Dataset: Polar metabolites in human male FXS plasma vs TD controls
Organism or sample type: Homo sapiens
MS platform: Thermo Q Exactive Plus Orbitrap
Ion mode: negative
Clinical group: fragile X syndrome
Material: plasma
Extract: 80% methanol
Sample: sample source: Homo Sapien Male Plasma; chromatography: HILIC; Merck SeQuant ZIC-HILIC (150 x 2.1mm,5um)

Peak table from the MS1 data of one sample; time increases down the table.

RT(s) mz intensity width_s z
603 142.040 6.6e4 9 -
603 277.184 6.5e4 32 -
603 110.043 6.3e4 6 -
604 122.035 7.5e5 10 -
604 91.029 6.7e5 10 -
604 237.124 6.7e5 89 -
604 131.035 6.0e5 6 -
604 107.024 3.5e5 10 -
604 293.176 3.2e5 88 -
604 187.062 2.8e5 7 -
604 160.051 2.5e5 9 -
604 158.046 2.3e5 6 -
604 119.024 2.3e5 7 -
604 444.969 2.1e5 14 -
604 94.003 1.8e5 7 -
604 97.039 1.6e5 9 -
604 150.030 1.5e5 9 -
604 190.073 1.4e5 10 -
604 120.019 1.4e5 7 -
604 196.062 1.3e5 7 -
604 210.078 1.3e5 7 -
604 76.003 1.3e5 4 -
604 108.055 1.3e5 12 -
604 146.054 1.2e5 7 -
604 166.061 1.2e5 14 -
604 132.019 1.2e5 7 -
604 152.046 1.1e5 20 -
604 162.077 1.1e5 6 -
604 96.055 1.1e5 9 -
604 188.057 1.1e5 9 -
604 185.082 1.1e5 10 -
604 200.093 1.0e5 9 -
604 119.060 1.0e5 7 -
604 178.061 1.0e5 9 -
604 89.013 1.0e5 6 -
604 160.062 1.0e5 7 -
604 200.057 1.0e5 10 -
604 161.082 9.8e4 9 -
604 133.059 9.7e4 10 -
604 172.051 9.3e4 4 -
